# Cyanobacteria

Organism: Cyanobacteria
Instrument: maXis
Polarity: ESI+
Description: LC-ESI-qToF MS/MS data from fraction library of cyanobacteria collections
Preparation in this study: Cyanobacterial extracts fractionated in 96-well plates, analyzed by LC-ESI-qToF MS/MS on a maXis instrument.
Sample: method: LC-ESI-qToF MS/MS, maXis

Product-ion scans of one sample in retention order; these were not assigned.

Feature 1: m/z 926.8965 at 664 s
[
115.0749 [6]
158.9622 [11]
209.0470 [8]
226.9466 [17]
265.9568 [7]
342.7734 [8]
379.9167 [8]
415.9599 [6]
492.5406 [6]
494.5622 [100]
495.3539 [7]
495.5673 [56]
496.5869 [10]
508.5746 [21]
509.5767 [11]
516.8902 [8]
522.5872 [6]
548.2629 [11]
598.4053 [7]
624.8413 [7]
634.8664 [7]
690.5280 [8]
]

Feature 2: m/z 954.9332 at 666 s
[
158.9612 [14]
226.9484 [20]
243.0994 [8]
243.9380 [9]
269.9733 [12]
325.0518 [8]
348.8505 [9]
362.9281 [8]
424.8929 [8]
430.9046 [9]
447.1423 [8]
476.1585 [8]
494.5638 [8]
521.5931 [13]
522.5917 [100]
522.8498 [9]
523.5938 [36]
524.5965 [15]
728.8002 [8]
746.4818 [8]
749.8243 [10]
794.7994 [9]
]

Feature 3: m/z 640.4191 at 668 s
[
108.0801 [28]
152.1149 [16]
155.0625 [15]
158.9624 [28]
178.0537 [18]
183.1005 [15]
199.0907 [17]
226.9503 [22]
258.2072 [17]
265.9608 [23]
266.9666 [18]
421.8831 [15]
435.9801 [16]
472.9243 [15]
536.1807 [17]
569.3181 [24]
573.3315 [16]
575.7646 [15]
630.7258 [17]
637.4000 [15]
637.6829 [18]
640.4110 [100]
]

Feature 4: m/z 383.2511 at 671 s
[
130.9692 [4]
160.0271 [6]
161.0358 [4]
164.0402 [5]
213.0847 [5]
216.0468 [5]
219.1000 [6]
245.1366 [8]
247.1318 [5]
259.1432 [11]
262.1445 [4]
273.1757 [6]
294.1538 [5]
299.1553 [4]
315.2081 [11]
316.2054 [14]
317.2088 [7]
342.2202 [100]
343.2267 [16]
344.2220 [30]
345.2234 [19]
381.3102 [5]
]

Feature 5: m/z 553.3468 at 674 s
[
441.2151 [4]
497.2780 [100]
498.2818 [33]
499.2868 [5]
550.6221 [4]
551.3514 [32]
551.6240 [3]
553.3406 [4]
]

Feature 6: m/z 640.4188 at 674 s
[
107.0742 [50]
108.0798 [83]
108.1085 [38]
129.9870 [47]
162.0103 [61]
226.9489 [97]
229.1466 [42]
255.2108 [53]
283.2577 [100]
288.1594 [41]
301.1736 [40]
359.9351 [42]
362.9188 [42]
438.5109 [38]
569.3190 [55]
604.8275 [42]
605.3317 [42]
633.5308 [39]
637.3455 [48]
637.4254 [53]
638.6345 [44]
638.6733 [48]
]

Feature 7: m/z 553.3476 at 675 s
[
122.0957 [3]
158.9640 [3]
171.0628 [3]
243.1132 [2]
287.1557 [3]
301.1907 [2]
418.9633 [2]
441.2133 [5]
497.2784 [100]
498.2805 [20]
499.2844 [7]
508.5529 [4]
509.5344 [3]
512.2967 [2]
532.5378 [2]
534.5610 [3]
550.5545 [3]
550.6253 [15]
551.2593 [4]
551.3516 [35]
551.6317 [13]
551.8279 [6]
]

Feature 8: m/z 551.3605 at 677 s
[
137.0133 [7]
229.2309 [5]
254.2700 [6]
282.3183 [7]
315.1469 [6]
343.9364 [7]
359.8707 [6]
386.1521 [6]
428.8631 [6]
430.9099 [6]
443.2556 [6]
467.2085 [5]
481.2551 [20]
482.2584 [7]
497.2677 [8]
498.2571 [6]
508.5391 [9]
512.2554 [8]
548.5193 [6]
548.8362 [7]
549.3717 [7]
551.3557 [100]
]

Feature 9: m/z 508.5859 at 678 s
[
240.2684 [18]
256.2917 [23]
260.2422 [18]
275.1153 [18]
287.1362 [21]
298.9060 [20]
318.7956 [35]
340.1181 [19]
381.1723 [39]
401.2517 [20]
407.2462 [19]
435.2076 [18]
437.2408 [25]
439.1403 [22]
441.2979 [30]
469.3210 [100]
472.3620 [19]
502.7392 [19]
502.8686 [19]
503.1856 [21]
503.3240 [19]
506.5627 [23]
]

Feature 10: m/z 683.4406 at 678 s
[
106.9461 [6]
158.9455 [6]
197.9691 [6]
226.9486 [16]
275.1190 [7]
284.2893 [6]
341.1246 [6]
354.3781 [5]
362.9259 [10]
363.9379 [6]
430.9024 [8]
494.5968 [6]
518.9649 [5]
587.6022 [7]
613.3389 [12]
633.9091 [7]
636.3318 [6]
673.9060 [7]
680.5176 [6]
681.3703 [9]
681.4196 [6]
683.4310 [100]
]

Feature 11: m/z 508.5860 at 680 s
[
108.0792 [3]
122.0923 [2]
172.9703 [2]
199.0910 [3]
230.1291 [3]
240.2686 [3]
256.3017 [3]
270.3056 [2]
271.3167 [3]
306.8921 [2]
345.0216 [3]
373.9639 [2]
398.8833 [3]
437.2287 [5]
439.2340 [3]
441.2536 [3]
441.2940 [5]
449.7943 [2]
469.3273 [5]
471.3032 [3]
506.5441 [4]
508.5789 [100]
]

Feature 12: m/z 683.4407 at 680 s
[
158.9613 [6]
209.0329 [5]
226.9503 [9]
228.0625 [5]
239.9602 [4]
265.9630 [4]
325.1727 [4]
357.2015 [4]
374.8574 [4]
377.2194 [5]
425.4107 [4]
430.9147 [6]
464.2864 [5]
495.2570 [4]
512.9435 [5]
613.3420 [9]
614.3491 [4]
645.8519 [4]
670.0448 [5]
681.3947 [6]
681.5051 [6]
683.4329 [100]
]

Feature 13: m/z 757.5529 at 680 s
[
148.1184 [24]
158.9654 [22]
209.0415 [29]
218.9135 [47]
226.9491 [73]
259.1230 [26]
296.1906 [26]
320.8568 [39]
321.2526 [24]
347.0097 [23]
352.7990 [42]
469.2271 [25]
515.2405 [23]
523.3045 [24]
557.6004 [31]
578.3902 [24]
614.3539 [25]
620.3922 [25]
626.8337 [25]
642.4119 [22]
695.2020 [24]
755.4614 [100]
]

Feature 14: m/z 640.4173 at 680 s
[
94.0745 [14]
108.0787 [15]
122.0967 [14]
126.1210 [16]
145.9608 [16]
158.9584 [14]
178.1230 [16]
226.9456 [13]
255.2376 [16]
278.1649 [16]
283.2605 [16]
336.9288 [13]
347.1840 [16]
393.2074 [16]
553.2730 [19]
569.3118 [28]
570.3016 [17]
585.7129 [15]
637.3414 [21]
638.5434 [20]
638.6679 [20]
640.4109 [100]
]

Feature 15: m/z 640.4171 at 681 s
[
108.0849 [12]
111.0400 [15]
158.9583 [13]
171.1098 [12]
201.9696 [12]
204.1136 [13]
226.9544 [14]
283.2680 [17]
301.1762 [15]
311.2975 [12]
312.2604 [14]
312.2886 [12]
331.1647 [13]
362.1329 [14]
375.1906 [11]
424.8013 [12]
492.5435 [12]
569.3077 [18]
569.3420 [18]
572.3155 [14]
638.7175 [12]
640.4086 [100]
]

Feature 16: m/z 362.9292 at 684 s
[
158.9633 [44]
160.9652 [5]
184.8915 [6]
200.1605 [4]
226.8688 [5]
226.9508 [100]
227.9550 [12]
227.9884 [4]
228.9631 [6]
286.3079 [5]
294.9384 [4]
305.1580 [5]
311.9368 [5]
317.2107 [4]
319.2274 [5]
337.0947 [4]
360.1319 [5]
360.2158 [7]
361.0806 [4]
361.1507 [16]
361.1907 [6]
361.2323 [13]
]

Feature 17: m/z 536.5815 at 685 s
[
108.0792 [4]
129.9848 [8]
132.0772 [4]
226.9451 [7]
265.9570 [10]
268.9348 [4]
284.2934 [8]
285.2968 [4]
339.1611 [4]
350.3695 [4]
368.4000 [5]
401.9285 [4]
451.7805 [4]
453.7920 [4]
469.2531 [4]
469.3293 [11]
470.3303 [4]
484.2325 [4]
490.3199 [4]
520.5445 [8]
534.5732 [5]
536.5762 [100]
]

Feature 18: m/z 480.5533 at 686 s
[
144.0721 [7]
188.0980 [5]
228.2670 [5]
232.1262 [5]
238.2521 [5]
248.2064 [5]
271.3064 [5]
278.0952 [4]
337.1518 [5]
373.1984 [5]
394.2619 [5]
395.1200 [5]
413.9860 [5]
435.3481 [6]
441.2940 [13]
442.2782 [8]
464.5069 [7]
477.2911 [6]
477.4781 [6]
477.5328 [4]
478.7838 [5]
480.5480 [100]
]

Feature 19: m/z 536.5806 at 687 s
[
129.9903 [37]
200.1999 [41]
201.9145 [39]
226.9516 [39]
265.9587 [100]
271.1223 [50]
284.2949 [72]
285.2899 [37]
287.1149 [38]
301.1723 [41]
318.7917 [38]
340.3471 [69]
352.8096 [41]
401.9260 [77]
435.2072 [44]
469.1875 [40]
520.5753 [39]
533.3242 [44]
533.8923 [39]
534.5575 [37]
534.8401 [41]
534.9091 [40]
]

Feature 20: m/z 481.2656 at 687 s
[
128.9551 [17]
150.1281 [16]
155.0847 [13]
221.1332 [11]
241.2657 [13]
243.9317 [13]
254.2978 [19]
256.2578 [14]
263.1235 [18]
316.2134 [11]
353.0862 [14]
396.1366 [13]
415.1928 [12]
441.2964 [100]
441.5330 [15]
442.2921 [28]
444.2892 [11]
478.2106 [15]
478.5165 [13]
478.7766 [13]
479.3705 [13]
479.7570 [16]
]

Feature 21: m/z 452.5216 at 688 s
[
158.9654 [56]
216.9210 [97]
226.2561 [44]
242.2745 [49]
249.0500 [60]
255.2857 [44]
256.2597 [60]
267.1355 [45]
273.1053 [57]
279.7865 [44]
317.1484 [45]
317.9109 [100]
385.1378 [73]
385.2316 [52]
405.6647 [47]
408.1901 [48]
415.2900 [45]
449.4852 [63]
450.1944 [56]
450.3127 [47]
450.3464 [48]
450.3802 [44]
]

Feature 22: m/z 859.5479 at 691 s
[
158.9598 [15]
226.9486 [32]
242.9229 [14]
250.8819 [11]
252.8783 [15]
265.9641 [15]
326.7230 [10]
362.9193 [26]
363.0407 [10]
388.8465 [12]
494.5638 [15]
495.5599 [10]
505.3312 [11]
567.3004 [10]
604.5318 [11]
634.8820 [18]
638.2817 [12]
651.8527 [15]
787.8468 [10]
795.5114 [10]
856.6694 [10]
859.5370 [100]
]

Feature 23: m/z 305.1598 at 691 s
[
129.9857 [5]
145.1371 [6]
168.0377 [6]
174.1450 [4]
216.0868 [4]
260.7820 [4]
265.0776 [4]
288.2294 [4]
303.1065 [14]
303.1429 [4]
303.1745 [6]
305.1555 [100]
]

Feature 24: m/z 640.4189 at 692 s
[
108.0792 [44]
122.1010 [37]
133.0855 [41]
151.1348 [46]
155.0676 [39]
158.9632 [84]
165.1298 [37]
218.9282 [37]
226.9445 [100]
233.1279 [37]
235.1318 [42]
282.3144 [41]
283.2559 [41]
301.1754 [41]
420.3110 [39]
437.1638 [67]
511.9206 [39]
525.2686 [39]
554.3035 [71]
581.5967 [40]
638.2048 [61]
638.3853 [38]
]

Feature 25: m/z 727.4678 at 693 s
[
194.1020 [37]
226.9497 [100]
252.8774 [38]
314.1268 [35]
320.8675 [69]
321.8604 [38]
353.1367 [35]
420.8862 [61]
427.2861 [35]
456.8370 [39]
462.4029 [42]
475.2970 [35]
507.3125 [39]
524.8326 [46]
657.3575 [61]
660.8003 [44]
662.3259 [41]
685.3671 [36]
685.4323 [72]
686.4401 [37]
725.4377 [54]
725.7390 [37]
]

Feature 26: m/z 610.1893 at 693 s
[
209.0364 [14]
221.0858 [52]
226.9675 [20]
240.2694 [15]
266.9972 [28]
269.0107 [15]
269.0891 [17]
272.1373 [15]
281.0467 [22]
282.3145 [22]
299.0568 [21]
355.0679 [100]
356.0671 [55]
357.0603 [20]
400.9761 [16]
401.0053 [20]
488.2366 [15]
497.2853 [20]
574.3353 [15]
606.4287 [16]
608.6762 [30]
610.1830 [89]
]

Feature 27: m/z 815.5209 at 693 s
[
129.9884 [11]
150.1251 [9]
158.9646 [9]
158.9989 [10]
203.0654 [9]
226.9507 [41]
265.9639 [19]
270.1055 [9]
339.0815 [11]
362.9282 [24]
402.9509 [9]
420.8839 [10]
427.1093 [12]
439.2881 [10]
461.0087 [10]
494.5615 [10]
498.9130 [11]
576.2544 [11]
592.8268 [9]
813.4600 [11]
813.5715 [10]
815.5176 [100]
]

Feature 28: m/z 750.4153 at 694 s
[
136.0229 [4]
226.9784 [9]
267.1922 [4]
301.2081 [6]
362.9703 [5]
430.0209 [4]
441.3358 [4]
520.3959 [4]
566.9541 [5]
684.5380 [5]
686.8278 [4]
693.4379 [7]
694.4448 [5]
695.4286 [6]
709.4667 [100]
710.4697 [55]
711.4706 [66]
712.4689 [15]
713.4677 [8]
737.4672 [5]
746.9409 [16]
747.9359 [14]
]

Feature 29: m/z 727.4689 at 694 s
[
209.1223 [23]
226.9763 [29]
244.1647 [23]
265.1788 [24]
268.9912 [31]
271.0420 [24]
313.1920 [29]
320.9023 [28]
321.8924 [22]
388.9053 [26]
389.3898 [21]
409.9207 [20]
509.0209 [24]
584.2598 [20]
584.9625 [25]
591.0101 [20]
646.3979 [21]
657.4531 [31]
660.8897 [21]
685.5110 [100]
695.2048 [20]
725.6449 [22]
]

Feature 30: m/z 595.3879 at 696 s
[
133.1119 [56]
141.0796 [54]
142.0886 [44]
186.9303 [50]
217.1492 [44]
232.1691 [50]
252.9336 [52]
271.1956 [48]
295.0103 [44]
331.2323 [48]
337.2038 [47]
362.9939 [64]
388.9211 [100]
431.0001 [65]
459.9834 [44]
488.9872 [44]
524.9255 [60]
525.3879 [70]
562.4686 [66]
593.4500 [55]
593.4897 [62]
593.7517 [68]
]

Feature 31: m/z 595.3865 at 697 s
[
135.1240 [30]
158.9734 [37]
177.1231 [31]
184.9290 [30]
185.8993 [33]
217.1255 [29]
226.9651 [100]
252.8958 [29]
254.3005 [51]
265.9929 [33]
282.3324 [50]
296.3535 [35]
299.3351 [36]
320.9024 [37]
362.9530 [67]
383.2249 [32]
456.8817 [32]
461.1959 [33]
525.3228 [70]
526.3214 [50]
592.6606 [42]
593.4804 [44]
]

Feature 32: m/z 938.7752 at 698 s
[
129.9933 [10]
135.0546 [9]
207.1593 [9]
226.9676 [100]
265.9789 [9]
294.9646 [8]
305.1832 [8]
351.1863 [11]
362.9544 [17]
418.9484 [10]
420.0369 [11]
522.6344 [37]
523.6452 [8]
524.8569 [8]
568.9326 [11]
589.4530 [11]
594.9991 [9]
608.9658 [9]
634.9275 [10]
702.9199 [15]
851.4735 [8]
936.6324 [13]
]

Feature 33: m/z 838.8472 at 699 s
[
132.9798 [9]
158.9605 [10]
226.9484 [100]
227.9547 [10]
265.9596 [24]
294.9315 [19]
362.9256 [36]
363.9235 [9]
364.9236 [14]
430.9109 [30]
431.9138 [18]
551.5021 [9]
566.8887 [18]
634.8590 [9]
673.8633 [18]
702.8621 [40]
703.8551 [12]
770.8531 [18]
771.4863 [16]
835.4574 [13]
836.5336 [9]
838.8350 [19]
]

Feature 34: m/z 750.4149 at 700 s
[
693.2307 [3]
709.2635 [100]
710.2650 [43]
711.2624 [44]
712.2640 [16]
713.2678 [3]
746.7247 [2]
747.7256 [4]
]

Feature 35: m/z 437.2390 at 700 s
[
123.0549 [60]
131.9687 [49]
175.1185 [49]
216.2299 [56]
221.9357 [53]
226.8996 [57]
235.0232 [53]
271.0653 [54]
288.0910 [51]
298.2693 [81]
301.1264 [100]
316.9979 [74]
322.7999 [49]
351.0500 [49]
367.0879 [49]
371.0980 [61]
384.2794 [71]
388.7947 [51]
434.1368 [61]
434.2328 [63]
435.1111 [65]
435.2198 [61]
]

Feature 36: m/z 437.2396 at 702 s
[
93.0409 [36]
129.9669 [36]
132.9606 [41]
158.9349 [38]
163.0051 [48]
164.9934 [51]
165.0390 [36]
169.1370 [46]
184.8552 [37]
214.0846 [36]
214.1807 [38]
215.2217 [37]
236.9434 [38]
302.1247 [50]
304.9124 [46]
315.0948 [39]
320.8084 [87]
352.2895 [38]
355.0891 [48]
374.1186 [41]
399.2637 [42]
435.2281 [100]
]

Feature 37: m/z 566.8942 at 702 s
[
122.0768 [14]
156.9614 [11]
158.9355 [23]
199.0614 [10]
226.9126 [79]
282.2692 [15]
294.8874 [42]
322.2999 [11]
362.8655 [100]
363.8663 [30]
405.2710 [10]
430.8441 [33]
464.4293 [17]
485.8893 [10]
506.4935 [10]
521.5092 [11]
551.4528 [17]
563.3046 [11]
564.1977 [12]
564.5115 [32]
565.2316 [16]
565.2659 [19]
]

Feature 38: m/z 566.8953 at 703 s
[
158.9626 [50]
226.9499 [84]
227.9515 [11]
248.1695 [10]
269.2948 [10]
282.3122 [13]
284.2988 [18]
294.9389 [27]
296.3457 [11]
297.9995 [11]
362.9250 [100]
363.9324 [13]
430.5135 [14]
430.9129 [38]
506.5659 [10]
520.5853 [23]
563.3761 [11]
563.8185 [10]
563.8989 [11]
564.6091 [12]
565.3491 [17]
565.3798 [17]
]

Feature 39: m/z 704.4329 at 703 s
[
90.9753 [15]
147.1146 [43]
158.9614 [62]
190.0142 [14]
226.9514 [100]
289.0988 [21]
294.9418 [26]
345.1602 [79]
346.1627 [43]
348.0838 [16]
362.1424 [15]
362.9287 [50]
363.9395 [14]
368.0497 [14]
401.2188 [35]
430.9135 [100]
431.9155 [28]
469.9254 [15]
498.8974 [26]
566.8871 [22]
634.8732 [20]
701.3977 [34]
]

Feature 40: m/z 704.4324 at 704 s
[
158.9643 [19]
189.1664 [13]
226.9520 [39]
249.0093 [5]
265.9615 [5]
289.1005 [16]
345.1612 [28]
346.1612 [6]
361.1395 [7]
362.9289 [26]
401.2236 [5]
402.2246 [5]
430.9170 [83]
431.9239 [9]
432.9492 [6]
495.2696 [6]
498.9030 [19]
566.8920 [19]
566.9907 [5]
701.4067 [5]
702.3970 [9]
704.4265 [100]
]

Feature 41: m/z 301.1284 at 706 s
[
87.9424 [26]
116.1429 [30]
129.9857 [29]
131.9102 [31]
137.9626 [26]
158.9681 [25]
160.9694 [28]
184.8863 [34]
205.1603 [37]
217.0943 [38]
228.8205 [26]
232.0988 [35]
236.9848 [29]
255.2194 [27]
265.1844 [31]
283.1749 [26]
298.3513 [100]
299.1080 [45]
299.1399 [30]
299.1669 [45]
299.2188 [18]
]

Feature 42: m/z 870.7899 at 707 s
[
226.9482 [100]
265.9638 [9]
267.9754 [12]
294.9457 [10]
353.8120 [10]
362.9215 [20]
430.9114 [25]
441.2917 [13]
494.5663 [12]
498.8993 [30]
505.3256 [11]
522.5931 [10]
524.2233 [9]
566.8920 [15]
567.8708 [11]
593.2678 [32]
634.8716 [16]
702.8560 [20]
830.2939 [18]
831.2839 [10]
832.2809 [12]
845.4821 [10]
]

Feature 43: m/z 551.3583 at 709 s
[
65.0904 [4]
171.0661 [5]
226.9508 [7]
256.2655 [7]
265.9623 [6]
324.3376 [5]
430.9204 [6]
477.2104 [5]
481.2638 [9]
483.2731 [6]
492.5538 [6]
503.2433 [6]
505.5277 [4]
508.5421 [8]
522.5986 [5]
528.8461 [5]
548.3593 [7]
548.5767 [15]
549.3409 [7]
549.3802 [10]
549.5730 [7]
551.3564 [100]
]

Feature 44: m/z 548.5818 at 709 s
[
183.7842 [52]
206.0496 [45]
209.0374 [44]
243.9375 [55]
254.2812 [44]
287.1582 [66]
295.1218 [44]
337.8345 [44]
338.3651 [49]
340.3634 [45]
403.2191 [51]
415.2171 [44]
465.2522 [44]
481.2628 [89]
492.6908 [44]
500.3856 [45]
504.3023 [45]
505.3398 [48]
508.2791 [45]
546.4891 [75]
546.5223 [47]
548.5758 [100]
]

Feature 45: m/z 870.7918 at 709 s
[
158.9623 [23]
158.9921 [11]
226.9520 [100]
264.1182 [9]
265.9586 [9]
329.2380 [9]
362.9252 [31]
423.0919 [9]
430.9168 [18]
452.5233 [16]
495.5666 [10]
498.9064 [19]
502.3688 [10]
533.2492 [13]
566.8891 [18]
770.8398 [10]
830.2936 [24]
831.2867 [9]
832.2888 [11]
834.3097 [11]
842.1029 [12]
867.7128 [14]
]

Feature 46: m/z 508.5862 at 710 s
[
221.1165 [3]
226.9464 [4]
243.9406 [2]
254.2881 [3]
256.3049 [4]
281.2998 [2]
306.9003 [3]
316.1602 [3]
339.1935 [2]
367.3801 [2]
381.2383 [2]
438.2358 [2]
441.3029 [3]
443.3044 [3]
459.2139 [2]
464.5111 [2]
471.8001 [2]
491.2830 [2]
504.8304 [3]
505.5104 [3]
506.5603 [4]
508.5829 [100]
]

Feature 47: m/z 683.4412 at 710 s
[
149.0975 [6]
150.1249 [7]
158.9631 [11]
192.9899 [6]
224.0904 [8]
226.9519 [7]
243.1175 [6]
246.1152 [6]
301.1879 [6]
343.1307 [6]
355.0728 [7]
430.9072 [9]
431.0862 [10]
439.2113 [6]
495.2657 [9]
613.3269 [8]
639.1578 [6]
641.0009 [6]
663.4330 [8]
681.4197 [17]
681.6359 [6]
683.4393 [100]
]

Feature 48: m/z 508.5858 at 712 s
[
129.9989 [37]
171.1141 [44]
226.9778 [39]
229.1706 [45]
256.2926 [41]
269.3331 [37]
287.1873 [48]
307.9503 [40]
311.9626 [45]
314.2908 [41]
346.1808 [45]
351.2507 [45]
441.3446 [100]
442.3622 [56]
453.8470 [40]
466.5284 [43]
466.5647 [44]
505.2314 [41]
505.3477 [51]
505.4059 [46]
506.4076 [43]
506.5764 [53]
]

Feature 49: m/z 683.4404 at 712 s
[
122.1071 [38]
149.0850 [37]
158.9787 [100]
207.0570 [39]
208.0578 [40]
221.1051 [54]
226.9748 [63]
243.9679 [37]
244.1700 [39]
265.9952 [73]
285.0426 [40]
301.2181 [37]
320.9006 [43]
350.9076 [42]
357.1131 [39]
411.1452 [44]
429.1455 [52]
430.1363 [45]
445.0657 [40]
613.4123 [72]
639.9594 [41]
681.5123 [42]
]

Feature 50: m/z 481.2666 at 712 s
[
171.0438 [45]
211.0255 [35]
226.9852 [61]
227.2462 [41]
238.2778 [52]
256.3232 [45]
259.1159 [45]
291.2765 [42]
315.1877 [43]
318.1418 [36]
413.3073 [36]
417.2377 [45]
437.2229 [43]
441.2527 [44]
441.3488 [100]
442.3536 [56]
462.5643 [36]
463.3266 [37]
478.5588 [43]
478.8441 [40]
479.3888 [38]
479.5021 [46]
]

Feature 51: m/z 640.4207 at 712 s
[
158.9799 [95]
226.9744 [83]
260.9326 [65]
268.0085 [62]
270.9983 [56]
277.2068 [56]
283.2982 [59]
301.2136 [90]
310.2389 [60]
312.3424 [64]
410.3344 [64]
437.2135 [57]
458.3615 [58]
498.9427 [57]
505.0040 [62]
553.3472 [56]
569.3752 [84]
575.5102 [81]
602.9178 [57]
637.4569 [100]
637.5783 [70]
638.5080 [57]
]

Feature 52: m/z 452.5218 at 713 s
[
127.0560 [62]
141.1437 [49]
203.8463 [67]
218.1120 [60]
223.8105 [49]
226.9720 [60]
230.2705 [100]
254.2991 [50]
304.2399 [62]
309.0254 [56]
323.7348 [50]
329.1169 [47]
365.1642 [64]
369.2262 [64]
381.3606 [58]
393.2607 [54]
395.2527 [49]
413.2994 [82]
419.2912 [67]
420.3108 [51]
450.2617 [68]
450.5221 [68]
]

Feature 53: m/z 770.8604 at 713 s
[
90.9856 [8]
158.9811 [32]
219.9768 [9]
226.9756 [100]
227.2318 [14]
265.9922 [8]
294.9678 [9]
347.1648 [8]
362.9653 [22]
364.9588 [10]
379.2683 [9]
391.2384 [8]
401.9908 [8]
430.9554 [21]
473.1268 [8]
498.9601 [37]
566.9553 [24]
567.9542 [11]
634.9623 [10]
661.8369 [8]
739.1317 [8]
768.6240 [8]
]

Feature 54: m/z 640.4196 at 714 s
[
178.1197 [52]
226.9756 [91]
253.9025 [47]
263.1641 [46]
265.9883 [52]
283.2920 [94]
283.3432 [52]
296.3688 [53]
301.2037 [70]
309.1479 [48]
362.9842 [55]
364.9740 [47]
385.2888 [60]
402.9828 [59]
430.9693 [49]
471.1158 [48]
570.3832 [100]
573.3985 [67]
636.7525 [49]
637.5170 [52]
638.4362 [64]
638.6055 [50]
]

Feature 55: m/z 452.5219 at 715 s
[
177.1098 [3]
226.9519 [4]
228.2684 [2]
244.9032 [3]
253.9970 [4]
255.2737 [3]
261.1167 [5]
320.8606 [5]
325.1172 [4]
326.1336 [4]
329.3115 [3]
366.2831 [4]
379.1588 [3]
394.2029 [5]
409.0523 [4]
449.2773 [5]
450.2337 [3]
450.3731 [3]
452.5185 [100]
]

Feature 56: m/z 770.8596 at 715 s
[
118.0793 [9]
158.9617 [24]
161.1288 [10]
226.9494 [100]
266.9867 [11]
294.9370 [13]
334.1291 [9]
362.9254 [31]
362.9690 [10]
419.2593 [10]
430.9129 [32]
457.3311 [9]
464.9775 [9]
469.9161 [12]
494.5578 [9]
495.5685 [9]
498.9004 [11]
543.0382 [10]
566.8890 [14]
634.8767 [20]
702.8664 [30]
770.8528 [11]
]

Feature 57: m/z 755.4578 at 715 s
[
158.9642 [4]
173.1475 [3]
226.9481 [4]
369.8648 [2]
430.9029 [3]
599.2588 [2]
655.3212 [4]
656.3308 [3]
694.3481 [2]
695.3513 [10]
696.3433 [3]
710.3801 [31]
711.2637 [3]
711.3786 [100]
711.5385 [2]
712.3781 [55]
713.3862 [17]
714.3804 [4]
752.3956 [3]
755.4496 [6]
]

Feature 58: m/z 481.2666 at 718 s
[
133.0052 [43]
158.9846 [52]
166.1023 [59]
209.2271 [47]
240.2949 [44]
251.1759 [53]
253.3034 [44]
254.1531 [52]
256.2963 [44]
268.1666 [43]
275.2005 [45]
291.9035 [48]
339.2437 [48]
343.2773 [63]
359.2464 [44]
438.5271 [44]
441.3412 [100]
442.3470 [80]
443.2791 [53]
443.3399 [43]
478.8182 [64]
479.3142 [75]
]

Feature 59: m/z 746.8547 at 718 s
[
226.9720 [2]
653.3801 [2]
693.4106 [7]
695.4102 [3]
709.4513 [100]
709.8233 [2]
710.4551 [37]
711.4515 [17]
744.9005 [3]
]

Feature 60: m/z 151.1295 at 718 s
[
52.9960 [13]
94.0746 [20]
105.8731 [15]
120.0927 [16]
121.1001 [18]
122.1049 [15]
133.0855 [16]
134.1079 [45]
135.1176 [100]
136.1125 [14]
]
